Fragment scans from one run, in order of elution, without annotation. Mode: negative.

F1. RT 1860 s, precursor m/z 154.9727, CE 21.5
[58.990 112]
[60.986 257]
[68.994 184]
[101.037 21]
[111.044 44]
[111.080 43]
[112.984 999]
[154.973 26]

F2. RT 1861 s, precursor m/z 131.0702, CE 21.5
[59.012 138]
[85.064 511]
[87.044 999]
[104.991 96]
[113.925 322]
[131.070 839]

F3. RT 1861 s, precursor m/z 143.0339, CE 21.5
[61.987 426]
[75.007 361]
[99.044 522]
[105.880 319]
[113.925 999]
[136.899 366]

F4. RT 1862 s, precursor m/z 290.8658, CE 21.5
[164.888 85]
[258.876 999]
[290.866 30]

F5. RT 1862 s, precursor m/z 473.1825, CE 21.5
[68.994 69]
[110.987 40]
[112.984 999]
[156.059 39]
[185.976 44]
[206.937 42]
[265.962 44]

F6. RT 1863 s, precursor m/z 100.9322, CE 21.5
[57.033 30]
[100.932 999]

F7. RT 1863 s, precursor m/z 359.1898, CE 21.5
[112.984 334]
[233.165 999]
[257.958 227]
[295.182 351]
[359.187 204]

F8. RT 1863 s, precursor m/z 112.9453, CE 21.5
[59.049 21]
[68.994 999]

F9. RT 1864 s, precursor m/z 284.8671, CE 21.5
[112.984 100]
[158.889 115]
[171.996 22]
[252.877 999]
[252.904 51]
[284.866 32]

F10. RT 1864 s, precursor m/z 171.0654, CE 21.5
[59.012 57]
[68.994 107]
[74.960 311]
[76.956 461]
[102.956 58]
[107.048 49]
[109.065 107]
[112.984 999]
[121.996 47]
[125.096 73]
[127.075 797]
[127.111 114]
[142.844 54]
[171.065 399]

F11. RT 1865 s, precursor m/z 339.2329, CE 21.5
[163.111 39]
[339.233 999]

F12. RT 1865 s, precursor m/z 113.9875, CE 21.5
[57.033 29]
[59.049 62]
[68.994 999]
[69.998 834]
[97.930 33]
[113.987 142]

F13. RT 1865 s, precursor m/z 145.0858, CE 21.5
[83.049 294]
[99.080 223]
[99.924 62]
[100.932 390]
[101.059 354]
[104.861 27]
[115.919 999]
[116.919 145]
[116.927 50]
[145.086 308]

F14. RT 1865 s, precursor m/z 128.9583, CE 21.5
[85.028 999]
[101.023 347]
[107.968 164]

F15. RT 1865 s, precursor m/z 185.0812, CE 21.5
[61.068 55]
[70.093 524]
[85.876 55]
[97.064 70]
[113.095 72]
[123.080 105]
[125.096 362]
[140.899 748]
[141.091 999]
[148.865 80]
[156.894 929]
[167.070 94]
[185.081 719]

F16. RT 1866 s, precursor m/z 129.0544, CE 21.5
[61.987 168]
[71.073 239]
[71.078 228]
[71.081 166]
[85.028 999]
[101.023 246]
[129.054 269]

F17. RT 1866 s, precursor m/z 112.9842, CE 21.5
[59.049 22]
[68.994 999]
[112.984 95]

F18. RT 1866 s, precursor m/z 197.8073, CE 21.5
[61.987 9]
[101.979 12]
[103.975 43]
[112.984 33]
[160.841 92]
[162.838 257]
[197.807 999]

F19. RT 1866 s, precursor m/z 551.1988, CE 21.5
[68.994 92]
[112.984 999]

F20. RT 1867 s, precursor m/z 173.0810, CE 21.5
[59.012 38]
[76.957 32]
[78.953 65]
[91.127 19]
[111.080 636]
[112.984 96]
[115.919 24]
[127.111 43]
[128.880 23]
[129.054 35]
[129.091 52]
[129.878 57]
[156.894 21]
[173.081 999]

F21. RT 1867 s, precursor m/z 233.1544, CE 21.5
[79.946 13]
[97.065 25]
[112.984 181]
[115.138 14]
[115.920 15]
[120.037 14]
[120.080 27]
[137.003 41]
[138.999 647]
[140.002 20]
[144.951 17]
[157.884 33]
[158.893 45]
[158.931 19]
[159.065 59]
[159.892 71]
[176.941 24]
[188.942 105]
[200.865 65]
[200.940 193]
[201.864 42]
[201.940 163]
[215.155 29]
[233.155 999]

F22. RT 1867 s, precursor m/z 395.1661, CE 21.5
[70.051 299]
[70.897 999]
[70.902 633]
[233.166 366]
[315.752 346]
[358.400 330]
[359.189 488]

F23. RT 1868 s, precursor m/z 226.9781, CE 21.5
[68.994 79]
[112.984 999]

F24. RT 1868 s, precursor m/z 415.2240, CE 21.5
[66.908 723]
[79.087 659]
[92.026 705]
[112.984 999]
[153.016 799]
[181.018 695]
[214.135 712]
[290.697 981]
[310.938 847]
[323.679 904]
[377.154 798]

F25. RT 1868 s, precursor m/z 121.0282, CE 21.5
[61.455 16]
[63.129 20]
[70.306 123]
[82.836 20]
[94.028 60]
[121.028 999]

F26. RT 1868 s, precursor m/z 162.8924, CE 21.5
[52.899 12]
[94.924 14]
[98.928 12]
[98.942 14]
[101.949 17]
[118.991 39]
[119.049 83]
[127.917 13]
[162.892 999]

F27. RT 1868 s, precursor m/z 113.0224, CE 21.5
[68.994 999]

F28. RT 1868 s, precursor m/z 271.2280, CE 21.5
[59.012 23]
[68.994 26]
[71.059 83]
[71.062 18]
[112.984 779]
[177.844 70]
[225.222 21]
[271.228 999]

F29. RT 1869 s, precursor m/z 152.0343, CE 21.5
[78.957 44]
[108.044 64]
[122.036 63]
[152.034 999]

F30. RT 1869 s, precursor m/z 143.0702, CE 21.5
[61.987 999]
[99.043 892]
[113.925 859]
[143.070 892]

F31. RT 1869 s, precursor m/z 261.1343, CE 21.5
[70.966 420]
[82.898 76]
[98.066 76]
[112.984 83]
[124.990 111]
[125.096 365]
[130.984 65]
[160.841 145]
[166.890 413]
[187.096 812]
[202.907 87]
[261.133 999]

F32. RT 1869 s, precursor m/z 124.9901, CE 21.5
[57.942 79]
[71.072 138]
[71.077 200]
[71.081 155]
[72.066 74]
[96.959 999]
[97.028 141]
[119.138 71]
[124.990 859]

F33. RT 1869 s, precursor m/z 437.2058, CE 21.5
[68.994 87]
[112.984 999]

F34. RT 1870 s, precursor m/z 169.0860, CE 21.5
[69.033 24]
[71.049 93]
[77.050 25]
[97.064 81]
[123.080 52]
[125.059 89]
[125.096 999]
[134.864 29]
[134.893 22]
[141.091 25]
[169.086 385]

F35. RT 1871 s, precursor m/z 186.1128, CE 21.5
[112.984 40]
[125.059 18]
[125.096 600]
[139.888 22]
[142.094 16]
[142.123 17]
[142.897 61]
[158.083 15]
[158.892 138]
[169.085 24]
[186.113 999]

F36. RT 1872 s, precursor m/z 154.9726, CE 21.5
[58.990 108]
[60.986 263]
[68.994 169]
[101.037 25]
[111.044 33]
[111.080 46]
[112.984 999]
[154.972 33]

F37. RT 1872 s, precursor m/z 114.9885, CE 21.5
[59.049 44]
[68.994 999]
[71.012 124]
[72.044 42]
[97.930 110]
[99.924 473]
[114.988 97]

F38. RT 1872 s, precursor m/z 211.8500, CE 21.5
[167.107 39]
[179.858 999]
[180.858 451]
[211.849 148]

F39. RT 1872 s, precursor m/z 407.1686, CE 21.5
[68.994 54]
[112.984 999]
[138.900 27]
[146.981 35]
[153.833 30]
[270.169 35]

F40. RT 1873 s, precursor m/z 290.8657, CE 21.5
[71.023 45]
[164.888 109]
[258.876 999]
[290.865 33]

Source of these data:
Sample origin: Solanum lycopersicum
MS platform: Thermo Q Exactive Plus Orbitrap
Material: roots
Extract: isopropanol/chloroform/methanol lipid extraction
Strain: Moneymaker
Treatment: control (no waterlogging)
Method: C30 reversed phase, negative mode
Title: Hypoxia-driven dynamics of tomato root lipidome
